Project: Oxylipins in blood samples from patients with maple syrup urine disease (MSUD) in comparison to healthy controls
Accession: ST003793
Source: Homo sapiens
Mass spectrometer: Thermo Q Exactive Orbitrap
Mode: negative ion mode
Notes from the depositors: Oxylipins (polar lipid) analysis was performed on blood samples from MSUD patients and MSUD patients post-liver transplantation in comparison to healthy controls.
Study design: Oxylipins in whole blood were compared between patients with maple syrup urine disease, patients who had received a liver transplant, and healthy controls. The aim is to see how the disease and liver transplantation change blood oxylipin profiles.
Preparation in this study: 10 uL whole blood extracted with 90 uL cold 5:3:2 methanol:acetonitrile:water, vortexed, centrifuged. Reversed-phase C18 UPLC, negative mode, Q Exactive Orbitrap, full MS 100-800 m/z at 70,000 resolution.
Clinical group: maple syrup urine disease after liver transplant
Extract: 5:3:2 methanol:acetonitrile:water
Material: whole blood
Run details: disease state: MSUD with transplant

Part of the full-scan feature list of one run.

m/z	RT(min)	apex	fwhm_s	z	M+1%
155.070	2.22	1.1e5	39	-	-
490.188	2.22	9.4e4	4	-	-
271.119	2.22	7.0e4	12	-	-
448.157	2.23	2.8e5	5	1	48
101.023	2.23	1.4e5	27	-	-
502.187	2.23	3.4e5	4	1	24
401.219	2.23	2.0e5	27	-	-
160.935	2.23	1.5e5	64	-	-
434.197	2.23	1.5e5	4	-	-
299.104	2.23	1.1e5	3	-	-
149.060	2.23	9.5e4	4	-	-
390.171	2.23	7.8e4	3	-	-
490.224	2.24	3.1e5	7	1	27
704.308	2.24	2.6e5	17	-	-
606.269	2.24	2.0e5	29	-	-
377.921	2.24	2.0e5	68	-	-
444.181	2.24	1.7e5	3	-	-
214.145	2.24	1.4e5	5	-	-
221.085	2.24	1.2e5	4	-	-
550.245	2.24	1.1e5	7	-	-
514.285	2.24	9.6e4	2	-	-
308.072	2.24	8.4e4	2	-	-
363.182	2.24	8.0e4	44	-	-
568.234	2.24	6.9e4	15	-	-
462.178	2.25	5.6e5	2	1	23
225.069	2.25	5.3e5	8	-	-
673.285	2.25	1.7e5	19	-	-
427.171	2.25	1.3e5	5	-	-
241.108	2.25	1.3e5	13	-	-
650.296	2.25	1.1e5	7	-	-
239.085	2.25	8.4e4	5	-	-
630.232	2.25	7.2e4	23	-	-
179.071	2.25	6.8e4	7	-	-
624.281	2.25	6.8e4	20	-	-
539.250	2.25	4.1e5	3	1	30
574.244	2.25	1.9e5	13	-	-
668.307	2.25	1.7e5	11	-	-
510.189	2.25	1.2e5	16	-	-
479.250	2.25	9.4e4	11	-	-
272.097	2.25	9.2e4	2	-	-
223.028	2.25	9.1e4	9	-	-
485.240	2.25	7.7e4	11	-	-
572.229	2.26	1.9e5	11	-	-
451.198	2.26	1.8e5	17	-	-
160.975	2.26	1.4e5	5	-	-
229.144	2.26	1.4e5	18	-	-
417.088	2.26	1.1e5	3	-	-
375.120	2.26	1.1e5	9	-	-
464.302	2.26	6.8e4	1	-	-
435.202	2.26	2.8e5	20	-	-
654.327	2.26	1.6e5	27	-	-
606.233	2.26	1.2e5	22	-	-
526.248	2.26	1.2e5	13	-	-
214.048	2.26	7.7e4	105	-	-
259.119	2.26	7.6e4	18	-	-
177.033	2.26	7.6e4	6	-	-
283.119	2.26	7.4e4	3	-	-
672.282	2.27	4.6e5	17	-	-
458.197	2.27	3.3e5	4	1	28
610.264	2.27	2.1e5	17	1	34
199.133	2.27	1.7e5	5	-	-
567.278	2.27	1.7e5	16	-	-
604.254	2.27	1.4e5	26	-	-
700.313	2.27	1.2e5	26	-	-
268.083	2.27	9.7e4	2	-	-
706.323	2.27	8.3e4	7	-	-
319.167	2.27	8.1e4	2	-	-
199.097	2.28	3.4e5	11	-	-
554.217	2.28	2.3e5	4	1	35
257.101	2.28	1.9e5	5	-	-
675.301	2.28	1.3e5	20	-	-
512.207	2.28	1.1e5	9	-	-
403.234	2.28	1.1e5	30	-	-
589.263	2.28	9.2e4	28	-	-
492.178	2.28	9.0e4	3	-	-
397.187	2.28	7.7e4	19	-	-
596.286	2.28	7.7e4	8	-	-
544.198	2.28	7.2e4	4	-	-
287.612	2.28	3.0e5	4	2	24
381.107	2.28	2.9e5	2	-	-
155.107	2.28	1.7e5	5	-	-
262.621	2.29	1.8e5	6	-	-
336.658	2.29	1.4e5	3	-	-
552.201	2.29	8.6e4	8	-	-
599.249	2.29	8.4e4	3	-	-
409.224	2.29	5.8e5	23	1	26
674.298	2.29	3.6e5	12	-	-
381.192	2.29	1.8e5	52	-	-
722.319	2.29	1.7e5	8	-	-
160.975	2.29	1.5e5	4	-	-
403.161	2.29	9.9e4	3	-	-
310.658	2.29	8.7e4	3	-	-
622.324	2.30	1.2e5	3	-	-
586.244	2.30	9.7e4	30	-	-
286.006	2.30	8.5e4	2	-	-
494.194	2.30	7.2e4	3	-	-
566.275	2.30	6.0e5	16	-	-
243.124	2.30	3.3e5	8	-	-
598.245	2.31	2.8e5	6	-	-
525.271	2.31	2.4e5	3	-	-
